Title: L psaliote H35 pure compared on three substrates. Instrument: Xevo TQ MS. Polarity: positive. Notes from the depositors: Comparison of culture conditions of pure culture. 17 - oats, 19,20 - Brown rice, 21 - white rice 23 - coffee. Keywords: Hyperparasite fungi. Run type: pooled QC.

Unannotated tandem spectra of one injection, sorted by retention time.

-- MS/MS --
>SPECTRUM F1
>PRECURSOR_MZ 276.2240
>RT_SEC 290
Product m/z;relative abundance
201.0452;999
259.2422;945

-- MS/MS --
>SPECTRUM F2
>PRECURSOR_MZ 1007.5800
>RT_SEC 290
Product m/z;relative abundance
294.2789;999
295.2812;277
628.2509;85
1005.5200;74
86.0602;52

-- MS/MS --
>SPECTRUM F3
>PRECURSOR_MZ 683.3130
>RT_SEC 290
Product m/z;relative abundance
683.3065;999
667.2271;14
345.2532;10
652.2834;10
367.1689;9
622.2542;9
664.3621;9
664.6284;9
646.3179;8
268.1528;8
665.6314;8
547.2546;8
493.2121;7
363.1604;7
668.4182;7
262.1122;7
396.1441;7
374.0972;7
532.2401;7
566.2658;6
597.2699;6
443.2548;6
283.1504;6
290.1711;6
372.2117;6
556.3018;6
641.4007;6

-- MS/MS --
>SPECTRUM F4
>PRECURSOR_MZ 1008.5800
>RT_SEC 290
Product m/z;relative abundance
294.2798;999
295.2804;164
628.2570;141
1006.5275;108
646.2574;82
276.2666;80
86.0623;76
509.1654;61
147.1149;56
977.4974;50
629.2559;49
600.2582;48
259.2411;46
647.2702;41

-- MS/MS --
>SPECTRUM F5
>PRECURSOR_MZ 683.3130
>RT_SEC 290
Product m/z;relative abundance
683.3072;999
664.6150;24
666.4092;24
142.0733;18
651.2681;17
664.3287;16
667.3674;16
392.2553;15
374.1473;15
667.1929;15
345.2567;14
230.1203;14
609.1957;13
514.1470;13
476.1479;13
477.0387;12
651.1897;12
667.2356;12
621.2242;11
561.2888;11
434.1824;11
547.2402;11
288.1137;11
567.1951;11
652.2546;11
384.2739;11
666.3121;11
527.1613;11
652.4394;10
651.2947;10
665.2996;10

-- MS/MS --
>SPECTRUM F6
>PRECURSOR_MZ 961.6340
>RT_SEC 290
Product m/z;relative abundance
294.2806;999
295.2809;270
312.2887;98
86.0574;72
589.3839;67
276.2737;64
259.2422;61
131.0810;47
355.2020;47
113.0654;46

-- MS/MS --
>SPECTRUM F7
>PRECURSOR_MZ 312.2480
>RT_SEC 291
Product m/z;relative abundance
294.2789;999
295.2837;688
241.1221;514
147.1174;413
209.1343;386
213.0932;381
264.2776;370
251.1386;349
269.0809;317
168.0438;316
298.1790;312

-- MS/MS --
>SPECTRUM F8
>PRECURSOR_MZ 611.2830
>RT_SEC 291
Product m/z;relative abundance
611.2872;999
292.0814;30
595.2729;24
595.3469;23
592.3079;19
593.3269;18
593.1638;18
593.2169;18
594.4017;18
581.2814;17
597.2060;17
508.3146;17
569.2703;17
592.3812;16
568.2971;16
568.1970;16
537.1655;15
596.3802;15
437.1804;14
579.3089;14
594.2625;14
450.1987;14
133.0985;14
582.2840;14

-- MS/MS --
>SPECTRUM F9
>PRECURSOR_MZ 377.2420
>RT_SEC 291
Product m/z;relative abundance
261.1498;999
262.1778;733
360.2584;495
333.2184;469
358.2544;387
335.1575;370
302.2257;368
234.1881;357
245.1954;338
338.1564;293
308.0862;274
263.1877;254
337.1488;251
336.1490;235
347.1480;212
348.2721;211

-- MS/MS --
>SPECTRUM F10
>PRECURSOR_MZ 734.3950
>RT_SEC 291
Product m/z;relative abundance
734.3867;999
702.3591;231
684.3445;172
703.3590;95
581.2827;43
685.3621;41
666.3317;39
704.3614;37
545.2716;35
716.3701;28
717.4181;27
717.4667;24
599.2986;24
589.2784;24
634.2921;24
690.3504;23
312.1288;23
120.0798;21
719.4250;21
571.2667;21
653.2433;21
719.3091;20
685.3308;20
136.0722;19
689.3835;19
468.2021;18
618.3711;18
359.2073;18
428.2093;18
359.1930;17
546.1935;17
96.0794;17
537.2695;17

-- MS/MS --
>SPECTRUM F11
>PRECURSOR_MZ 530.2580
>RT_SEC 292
Product m/z;relative abundance
512.2648;999
513.2689;356
413.1642;343
416.1914;128
416.2126;114
317.0985;96
511.2650;93
512.3566;92
514.1613;85
271.0981;80
494.2479;74
386.1639;67
484.2715;65
434.2178;61
417.2015;61
311.0930;58
462.2628;58
418.1947;58
514.2188;56
289.1042;56
357.0986;56

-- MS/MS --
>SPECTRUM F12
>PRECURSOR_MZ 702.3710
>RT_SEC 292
Product m/z;relative abundance
702.3605;999
670.2216;228
669.2010;184
685.3600;183
686.4417;157
544.2610;137
346.1541;133
684.3271;130
700.3450;129
684.3566;126
685.2959;126
686.3551;125
625.1766;116
640.2220;113
687.2309;106
477.0853;104
673.2586;101
356.0807;96
587.2025;94
686.2586;91
626.1846;90
641.2363;90
645.2915;89
581.2730;88
667.3176;86
670.3197;86
601.2011;84

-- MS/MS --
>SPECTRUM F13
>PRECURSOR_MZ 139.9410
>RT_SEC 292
Product m/z;relative abundance
98.9613;999
128.0650;517
115.0540;418
102.0148;213
116.9713;207
116.0527;188
98.9523;171
101.0856;119
80.9457;88
102.9528;88
100.9515;83
96.9550;81
114.9811;68
116.0620;57
56.9384;56
111.0769;52
57.9321;50
98.0393;45
117.0719;45

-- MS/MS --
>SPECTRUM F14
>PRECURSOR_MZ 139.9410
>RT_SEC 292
Product m/z;relative abundance
98.9610;999
115.0547;642
100.9528;482
100.9636;217
116.0530;180
116.9726;118
71.0196;111
102.0128;82
80.9729;72
120.0281;59
99.0087;58
99.9691;49
97.9633;43

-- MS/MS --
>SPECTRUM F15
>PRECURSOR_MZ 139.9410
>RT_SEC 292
Product m/z;relative abundance
115.0546;999
98.9614;891
100.9546;422
102.0169;343
116.0535;254
93.0571;178
61.9286;134
116.0629;102
128.0641;86
114.0339;73
57.9302;60
99.9549;60
127.0004;47
99.9634;42
50.9835;41

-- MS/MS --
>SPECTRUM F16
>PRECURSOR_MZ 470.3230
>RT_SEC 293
Product m/z;relative abundance
452.3380;999
236.1497;954
453.3415;275
237.1529;100
454.3422;53
144.1017;42

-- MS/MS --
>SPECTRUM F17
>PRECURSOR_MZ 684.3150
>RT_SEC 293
Product m/z;relative abundance
684.3109;999
639.2328;11

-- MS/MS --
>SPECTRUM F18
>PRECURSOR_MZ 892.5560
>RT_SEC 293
Product m/z;relative abundance
745.4473;999
746.4562;301
109.0648;162
843.3123;147
498.3812;135
617.2238;123
461.3061;120
778.3621;114

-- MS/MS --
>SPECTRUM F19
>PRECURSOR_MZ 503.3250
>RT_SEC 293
Product m/z;relative abundance
413.3156;999
414.3196;305
429.3111;235
485.3389;233
247.1815;230
486.3575;169
487.3218;115
486.3311;102
390.1450;98
486.2409;96
411.3029;86
245.2026;81
484.3343;81
463.2905;77
486.2706;76
468.3487;74
399.3031;70
415.3107;66
485.3016;65
366.1860;65
450.3337;62
484.2226;56
290.2452;56
464.1729;55

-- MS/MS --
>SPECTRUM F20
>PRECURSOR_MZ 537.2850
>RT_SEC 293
Product m/z;relative abundance
520.2708;999
519.2844;984
424.2114;922
502.2610;730
95.0509;578
342.2074;553
425.2268;460
264.1590;399
411.3128;334
423.2326;329
246.1503;325
406.1995;315
491.1675;310
168.1017;299
274.1412;291
276.1595;279
166.0880;276
381.2206;274
137.0602;268
421.1276;250
451.2245;235
275.1484;225
139.0750;214
452.2119;207
503.2601;206
384.2213;200

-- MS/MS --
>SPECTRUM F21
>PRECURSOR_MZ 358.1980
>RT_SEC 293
Product m/z;relative abundance
340.2263;999
330.2419;898
206.1159;422
329.2149;360
298.1813;346
331.2461;321
194.1139;285
342.2641;274
341.2302;237
316.1885;224
247.1826;215
271.2082;214
264.1917;211
230.1150;207
331.1892;197
253.1954;187
331.2069;183
296.2544;174
327.1873;172
329.2308;170
140.0715;155
311.1621;155
145.1024;150

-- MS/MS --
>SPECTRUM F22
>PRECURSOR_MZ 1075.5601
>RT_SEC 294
Product m/z;relative abundance
945.4169;999
491.2532;706
86.0995;670
621.1489;646
772.3377;600
712.2336;572
584.3626;533
351.1232;514
965.9563;501
598.1876;492
498.3287;488
1046.4951;487
278.2624;485
1057.4956;482
946.4511;479
1045.4692;474
462.1492;466
190.0947;435
570.3788;432
740.8130;432
544.1036;416
262.0992;413

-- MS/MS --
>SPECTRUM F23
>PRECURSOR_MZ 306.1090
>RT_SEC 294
Product m/z;relative abundance
248.0907;999
306.1128;697
265.0693;136
266.9951;129
195.0725;105
267.0717;97
227.0373;88
237.1278;71
289.1736;69
264.0950;68
266.0830;66
288.1017;66
267.1367;65
191.0636;64
266.1033;63
249.0984;60
289.1198;59
237.0984;56

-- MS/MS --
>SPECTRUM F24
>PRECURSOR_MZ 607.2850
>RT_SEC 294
Product m/z;relative abundance
588.4003;999
398.1796;679
589.4158;510
588.3341;500
279.1118;457
588.3655;435
590.3472;425
495.2080;401
454.3684;358
589.3297;350
589.3607;302
578.1781;297
591.1970;275
545.2232;267
590.3729;263
565.1609;254
591.2524;254
513.2853;253
496.2018;252
591.3351;241
589.2108;227
399.1943;221
589.3907;220
590.4066;208

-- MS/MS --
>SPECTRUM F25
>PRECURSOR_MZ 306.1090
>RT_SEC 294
Product m/z;relative abundance
248.0920;999
306.1099;538
227.0381;335
290.0742;163
249.0940;161
266.1057;126
265.1078;100
266.1686;87
258.1205;79
265.0833;79
289.0919;78
268.0523;75
234.1370;74
226.0121;72
290.1182;71
267.1406;66
250.0904;65

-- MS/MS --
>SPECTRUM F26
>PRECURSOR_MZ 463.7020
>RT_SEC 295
Product m/z;relative abundance
367.1936;999
120.0807;620
368.1939;561
367.6966;368
366.1944;222
368.6907;199
369.1900;186
300.1581;175
299.1276;153
328.1552;132
404.2760;114
70.0664;112
445.3005;105
381.1815;104
424.2444;95
436.2122;94
462.1917;91
335.1651;90

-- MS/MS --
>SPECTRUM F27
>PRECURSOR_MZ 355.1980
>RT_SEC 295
Product m/z;relative abundance
336.2878;999
314.0924;465
254.8699;424
337.2363;395
338.2254;391
222.1020;372
313.1303;359
287.1431;348
95.0478;344
276.0567;344
338.1783;336
315.2274;335
315.1092;333
337.1434;325
330.1837;313
197.1333;309

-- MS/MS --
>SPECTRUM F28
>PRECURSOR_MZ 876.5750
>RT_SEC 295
Product m/z;relative abundance
729.4752;999
373.1893;405
730.4827;376
581.1927;341
375.1844;321
348.2271;300
843.3136;286
729.4417;269
841.3002;240
235.1479;221
847.4295;207
371.1614;202
844.3920;193
302.1783;191
595.2229;188
859.4224;187
404.1410;184
778.2743;180
630.2105;180
845.4014;171
131.0700;170
167.0579;169
860.2443;167
391.1975;166
562.1785;164
615.1536;164
815.3145;163
466.1759;160
858.5157;158
764.3096;157
478.1853;154
137.0583;152
264.2529;149
498.3798;148

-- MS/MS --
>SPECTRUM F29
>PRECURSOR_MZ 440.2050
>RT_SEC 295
Product m/z;relative abundance
382.3314;999
424.3385;582
398.2309;327
352.3175;243
380.2201;216
383.3376;211
412.3432;209
425.3481;199
364.3108;195
421.2676;175
423.3130;152
425.3007;148
423.2831;148
364.3300;146
391.7184;141
243.1396;129
355.2155;120
314.2136;119
399.2338;117

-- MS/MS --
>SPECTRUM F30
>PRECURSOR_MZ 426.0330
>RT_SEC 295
Product m/z;relative abundance
342.2637;999
296.2565;640
398.0660;546
156.1034;451
278.2474;434
266.2483;390
324.2512;293
382.3285;261
407.2941;250
384.2785;213
410.3298;194
410.3065;189
343.2664;182
110.0965;170
267.1674;163
229.1151;154
408.2969;147
306.2383;145
293.2000;143
366.2659;139
314.2724;130
409.3070;121

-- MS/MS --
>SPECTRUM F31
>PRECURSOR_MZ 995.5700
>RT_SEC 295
Product m/z;relative abundance
640.3182;999
641.3151;846
360.3108;519
638.2191;502
993.4920;471
431.1225;436
413.1027;422
347.0757;295
639.3036;291
415.1216;275
429.0936;274
429.1266;248
525.1551;246
966.4504;225
783.3763;222
647.1954;208
413.1252;205
978.4855;200
703.2579;197
864.4341;194
626.3231;190
467.2047;180
625.1827;179
933.4893;174
637.2192;171
735.7139;167
848.4152;166
176.1042;164
357.2005;162
736.3745;161
667.2463;159
430.1216;158
816.4390;154
639.3284;153
588.1860;150
865.4384;149

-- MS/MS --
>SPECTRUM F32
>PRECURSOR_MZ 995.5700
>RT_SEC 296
Product m/z;relative abundance
641.3169;999
640.3185;336
993.5064;291
639.3116;291
415.1278;279
413.1233;273
431.1220;228
642.3304;209
977.5294;206
708.4734;183
637.2227;178
652.1495;173
429.1176;172
621.2088;168
248.1603;166
373.1190;163
964.4789;161
864.4468;149
882.4218;148
628.2482;146
383.1154;142
525.1595;137
742.3131;134
543.1915;130
806.3957;129
520.1138;129
749.2238;127
242.0424;124
316.1115;124
977.3359;124
966.4271;124
495.2530;120
267.0676;118
515.3347;117
643.3033;108
284.0226;107

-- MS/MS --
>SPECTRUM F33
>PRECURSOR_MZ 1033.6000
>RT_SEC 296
Product m/z;relative abundance
1031.5361;999

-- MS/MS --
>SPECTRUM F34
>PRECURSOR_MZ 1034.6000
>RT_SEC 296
Product m/z;relative abundance
1032.5360;999

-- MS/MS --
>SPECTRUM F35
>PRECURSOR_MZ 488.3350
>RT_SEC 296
Product m/z;relative abundance
428.3375;999
442.3517;522
470.3500;406
429.3405;288
382.3304;179
424.3407;173
410.3267;166
342.2617;157
443.3560;153
471.3490;143
156.1017;124
452.3405;69
364.3193;59
425.3428;54
296.2565;53
430.3448;53
343.2694;49
411.3287;47

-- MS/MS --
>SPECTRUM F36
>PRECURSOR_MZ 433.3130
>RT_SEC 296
Product m/z;relative abundance
418.3102;999
352.9731;864
401.3174;677
353.9843;534
352.9873;507
392.1827;462
418.3273;422
353.1749;371
336.9511;351
390.3181;347
178.0714;331
315.2398;298
408.1829;293
402.3178;262

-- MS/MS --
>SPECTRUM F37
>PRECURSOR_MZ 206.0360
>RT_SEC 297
Product m/z;relative abundance
164.0602;999

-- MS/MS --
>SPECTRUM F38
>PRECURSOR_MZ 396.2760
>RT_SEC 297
Product m/z;relative abundance
279.1135;999
253.1951;888
251.1177;631
350.1879;599
379.2976;219
357.2033;207
351.1824;192
280.1166;192
297.1237;164
195.0571;148
254.2003;141
269.1281;137
380.3043;97
379.2369;89
147.1168;87
353.0404;83
252.1158;82
96.0439;79
224.1089;78
157.1001;75
283.2404;74

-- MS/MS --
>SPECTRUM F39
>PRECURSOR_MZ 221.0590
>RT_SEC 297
Product m/z;relative abundance
206.0839;999
97.9691;161
207.0302;130
141.9566;104
219.0903;87
96.9624;71
179.0857;64
207.0908;53
181.0968;52
137.9867;47
178.0740;47
191.0834;46
203.0689;45
205.1027;43

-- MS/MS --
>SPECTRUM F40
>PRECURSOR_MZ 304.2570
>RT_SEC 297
Product m/z;relative abundance
266.9976;999
212.2328;247
304.2610;232
286.2722;214
277.1356;186
266.2811;150
277.1811;138
263.0679;135
265.0253;129
286.1030;121
266.0245;115
